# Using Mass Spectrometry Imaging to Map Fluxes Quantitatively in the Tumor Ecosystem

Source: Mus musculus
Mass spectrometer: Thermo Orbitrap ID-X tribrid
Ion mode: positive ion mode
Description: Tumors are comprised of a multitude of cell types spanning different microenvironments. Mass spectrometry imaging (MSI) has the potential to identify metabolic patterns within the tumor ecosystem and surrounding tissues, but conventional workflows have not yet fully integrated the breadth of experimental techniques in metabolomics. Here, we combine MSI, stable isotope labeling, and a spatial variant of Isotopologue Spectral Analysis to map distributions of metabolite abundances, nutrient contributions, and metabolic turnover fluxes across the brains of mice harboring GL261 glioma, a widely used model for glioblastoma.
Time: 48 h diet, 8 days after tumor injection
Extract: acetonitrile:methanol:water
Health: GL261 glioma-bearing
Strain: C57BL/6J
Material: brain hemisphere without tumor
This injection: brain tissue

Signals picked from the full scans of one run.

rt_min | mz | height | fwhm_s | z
12.67 | 214.927 | 4.9e3 | 45 | -
12.67 | 159.061 | 4.7e3 | 51 | -
12.67 | 118.065 | 4.5e3 | 39 | -
12.67 | 125.071 | 4.2e3 | 41 | -
12.67 | 152.057 | 4.1e3 | 39 | -
12.67 | 69.033 | 3.2e3 | 37 | -
12.67 | 126.091 | 3.2e3 | 91 | -
12.67 | 154.061 | 2.7e3 | 41 | -
12.67 | 614.807 | 2.6e3 | 43 | -
12.67 | 75.055 | 2.6e3 | 64 | -
12.67 | 196.080 | 2.5e3 | 45 | -
12.67 | 129.102 | 2.3e3 | 45 | -
12.70 | 112.050 | 9.7e3 | 8 | -
12.70 | 152.071 | 6.1e3 | 19 | -
12.70 | 72.081 | 6.0e3 | 20 | -
12.70 | 164.067 | 4.9e3 | 33 | -
12.70 | 126.055 | 4.4e3 | 31 | -
12.70 | 195.123 | 4.3e3 | 43 | -
12.70 | 147.113 | 3.8e3 | 56 | -
12.70 | 138.066 | 3.5e3 | 37 | -
12.70 | 194.118 | 3.2e3 | 45 | -
12.70 | 313.176 | 2.7e3 | 33 | -
12.70 | 134.071 | 2.4e3 | 25 | -
12.70 | 136.076 | 2.4e3 | 33 | -
12.73 | 114.091 | 8.3e3 | 10 | -
12.73 | 170.118 | 5.4e3 | 43 | -
12.73 | 86.060 | 5.2e3 | 8 | -
12.73 | 184.073 | 3.7e3 | 12 | -
12.73 | 147.984 | 3.3e3 | 43 | -
12.73 | 124.087 | 2.3e3 | 53 | -
12.77 | 178.975 | 1.3e4 | 27 | -
12.77 | 118.086 | 5.2e3 | 31 | -
12.77 | 113.071 | 3.9e3 | 18 | -
12.77 | 189.123 | 3.7e3 | 49 | -
12.77 | 616.796 | 3.1e3 | 16 | -
12.77 | 126.066 | 3.0e3 | 37 | -
12.77 | 244.191 | 3.0e3 | 80 | -
12.77 | 111.080 | 2.8e3 | 86 | -
12.77 | 228.123 | 2.8e3 | 33 | -
12.77 | 128.082 | 2.6e3 | 55 | -
12.77 | 383.217 | 2.3e3 | 49 | -
12.80 | 398.875 | 8.8e3 | 55 | -
12.80 | 131.118 | 7.4e3 | 12 | -
12.80 | 194.082 | 7.1e3 | 88 | -
12.80 | 574.839 | 5.7e3 | 35 | -
12.80 | 412.873 | 4.7e3 | 53 | -
12.80 | 277.972 | 3.8e3 | 90 | -
12.80 | 132.965 | 2.9e3 | 33 | -
12.80 | 158.081 | 2.5e3 | 25 | -
12.80 | 257.973 | 2.3e3 | 12 | -
12.80 | 193.143 | 2.3e3 | 49 | -
12.83 | 87.044 | 1.8e4 | 64 | -
12.83 | 130.967 | 5.7e3 | 18 | -
12.83 | 102.055 | 4.2e3 | 14 | -
12.83 | 100.024 | 3.8e3 | 33 | -
12.83 | 329.182 | 2.6e3 | 27 | -
12.87 | 190.107 | 1.3e4 | 23 | -
12.87 | 128.953 | 1.0e4 | 20 | -
12.87 | 112.051 | 1.0e4 | 10 | -
12.87 | 88.076 | 7.5e3 | 23 | -
12.87 | 103.075 | 7.1e3 | 14 | -
12.87 | 91.054 | 5.0e3 | 12 | -
12.87 | 139.018 | 4.1e3 | 14 | -
12.87 | 97.991 | 4.1e3 | 27 | -
12.87 | 412.864 | 3.9e3 | 20 | -
12.87 | 166.086 | 3.7e3 | 38 | -
12.87 | 84.044 | 3.1e3 | 21 | -
12.87 | 150.077 | 2.4e3 | 23 | -
12.90 | 374.917 | 7.7e4 | 239 | -
12.90 | 171.113 | 6.0e4 | 90 | -
12.90 | 194.085 | 4.8e4 | 90 | -
12.90 | 277.977 | 4.2e4 | 88 | -
12.90 | 276.930 | 2.2e4 | 218 | -
12.90 | 258.920 | 1.8e4 | 199 | -
12.90 | 236.950 | 1.2e4 | 78 | -
12.90 | 80.049 | 1.2e4 | 18 | -
12.90 | 132.102 | 7.9e3 | 43 | -
12.90 | 154.086 | 7.2e3 | 8 | -
12.90 | 86.060 | 6.7e3 | 10 | -
12.90 | 188.070 | 6.7e3 | 14 | -
12.90 | 123.040 | 6.6e3 | 27 | -
12.90 | 95.060 | 6.5e3 | 37 | -
12.90 | 104.037 | 6.3e3 | 14 | -
12.90 | 105.055 | 5.6e3 | 16 | -
12.90 | 157.029 | 5.6e3 | 55 | -
12.90 | 152.071 | 5.4e3 | 23 | -
12.90 | 184.073 | 4.8e3 | 16 | -
12.90 | 276.196 | 4.8e3 | 53 | -
12.90 | 203.139 | 4.7e3 | 29 | -
12.90 | 498.822 | 4.7e3 | 21 | -
12.90 | 93.040 | 4.5e3 | 8 | -
12.90 | 113.107 | 4.4e3 | 12 | -
12.90 | 163.133 | 4.4e3 | 48 | -
12.90 | 193.134 | 3.8e3 | 18 | -
12.90 | 236.909 | 3.5e3 | 49 | -
12.90 | 365.207 | 3.5e3 | 33 | -
12.90 | 124.059 | 3.1e3 | 37 | -
12.90 | 427.378 | 3.0e3 | 43 | -
12.90 | 105.070 | 3.0e3 | 78 | -
12.90 | 596.821 | 2.9e3 | 14 | -
12.90 | 151.086 | 2.8e3 | 12 | -
12.90 | 172.097 | 2.7e3 | 55 | -
12.90 | 127.087 | 2.6e3 | 35 | -
12.90 | 155.081 | 2.5e3 | 12 | -
12.90 | 180.102 | 2.3e3 | 43 | -
12.93 | 239.139 | 4.2e4 | 59 | -
12.93 | 572.863 | 2.9e4 | 39 | -
12.93 | 438.855 | 1.9e4 | 41 | -
12.93 | 145.134 | 1.3e4 | 20 | -
12.93 | 596.809 | 1.3e4 | 117 | -
12.93 | 235.966 | 1.3e4 | 94 | -
12.93 | 191.091 | 1.1e4 | 70 | -
12.93 | 226.180 | 7.3e3 | 37 | -
12.93 | 770.809 | 7.1e3 | 14 | -
12.93 | 420.857 | 5.9e3 | 14 | -
12.93 | 86.096 | 5.5e3 | 33 | -
12.93 | 792.791 | 4.8e3 | 14 | -
12.93 | 96.044 | 4.4e3 | 16 | -
12.93 | 618.790 | 4.4e3 | 35 | -
12.93 | 120.081 | 3.6e3 | 43 | -
12.93 | 538.815 | 3.6e3 | 14 | -
12.93 | 152.082 | 3.4e3 | 45 | -
12.93 | 168.069 | 3.3e3 | 47 | -
12.93 | 794.754 | 3.3e3 | 33 | -
12.93 | 434.855 | 3.0e3 | 29 | -
12.93 | 142.086 | 3.0e3 | 128 | -
12.93 | 594.832 | 2.7e3 | 76 | -
12.93 | 137.071 | 2.5e3 | 25 | -
12.93 | 84.081 | 2.5e3 | 79 | -
12.93 | 228.196 | 2.5e3 | 58 | -
12.93 | 260.915 | 2.4e3 | 8 | -
12.93 | 146.081 | 2.3e3 | 21 | -
12.96 | 396.899 | 6.3e4 | 33 | -
12.96 | 594.845 | 1.8e4 | 14 | -
12.96 | 280.902 | 1.1e4 | 14 | -
12.96 | 104.069 | 6.2e3 | 57 | -
12.96 | 239.135 | 5.6e3 | 57 | -
12.96 | 418.869 | 4.5e3 | 45 | -
12.96 | 478.848 | 4.2e3 | 16 | -
12.96 | 179.061 | 3.7e3 | 84 | -
12.96 | 126.055 | 3.4e3 | 10 | -
12.96 | 636.801 | 3.3e3 | 16 | -
12.96 | 69.033 | 2.9e3 | 16 | -
12.96 | 258.891 | 2.7e3 | 31 | -
12.96 | 400.244 | 2.5e3 | 35 | -
13.00 | 128.953 | 7.0e4 | 10 | -
13.00 | 418.881 | 4.5e4 | 14 | -
13.00 | 616.827 | 1.2e4 | 12 | -
13.00 | 298.912 | 9.0e3 | 43 | -
13.00 | 242.913 | 8.5e3 | 12 | -
13.00 | 320.894 | 7.6e3 | 14 | -
13.00 | 460.837 | 7.5e3 | 12 | -
13.00 | 500.830 | 6.6e3 | 10 | -
13.00 | 104.037 | 6.0e3 | 25 | -
13.00 | 173.081 | 5.1e3 | 21 | -
13.00 | 156.102 | 2.8e3 | 57 | -
13.00 | 97.065 | 2.4e3 | 55 | -
13.03 | 440.863 | 4.2e4 | 10 | -
13.03 | 462.845 | 3.0e4 | 10 | -
13.03 | 80.049 | 1.0e4 | 8 | -
13.03 | 638.809 | 1.0e4 | 10 | -
13.03 | 660.791 | 9.8e3 | 8 | -
13.03 | 682.773 | 9.6e3 | 8 | -
13.03 | 191.092 | 9.1e3 | 13 | -
13.03 | 540.823 | 7.7e3 | 10 | -
13.03 | 105.055 | 6.4e3 | 13 | -
13.03 | 302.884 | 6.3e3 | 16 | -
13.03 | 562.804 | 5.5e3 | 8 | -
13.03 | 342.876 | 4.8e3 | 8 | -
13.03 | 702.748 | 4.7e3 | 10 | -
13.03 | 324.866 | 4.4e3 | 10 | -
13.03 | 382.869 | 4.2e3 | 10 | -
13.03 | 546.827 | 4.0e3 | 10 | -
13.03 | 123.040 | 3.7e3 | 27 | -
13.06 | 484.827 | 1.8e4 | 12 | -
13.06 | 590.791 | 5.6e3 | 12 | -
13.06 | 83.060 | 5.5e3 | 12 | -
13.06 | 202.921 | 3.9e3 | 12 | -
13.06 | 277.128 | 2.9e3 | 29 | -
13.09 | 568.810 | 5.6e3 | 12 | -
13.09 | 195.123 | 3.8e3 | 72 | -
13.12 | 220.932 | 3.0e4 | 15 | -
13.12 | 476.828 | 1.1e4 | 23 | -
13.12 | 644.793 | 9.7e3 | 21 | -
13.12 | 560.810 | 8.9e3 | 23 | -
13.12 | 286.876 | 6.9e3 | 10 | -
13.12 | 93.040 | 4.7e3 | 19 | -
13.12 | 116.071 | 4.4e3 | 36 | -
13.12 | 736.775 | 3.7e3 | 11 | -
13.12 | 204.089 | 2.6e3 | 31 | -
13.16 | 202.925 | 2.7e4 | 30 | -
13.16 | 538.828 | 1.3e4 | 23 | -
13.16 | 261.121 | 1.0e4 | 17 | -
13.16 | 130.957 | 9.9e3 | 17 | -
13.16 | 80.049 | 8.4e3 | 11 | -
13.16 | 706.793 | 8.2e3 | 21 | -
13.16 | 202.921 | 7.5e3 | 13 | -
13.16 | 684.811 | 7.2e3 | 21 | -
13.16 | 131.118 | 6.5e3 | 19 | -
13.16 | 89.060 | 6.1e3 | 17 | -
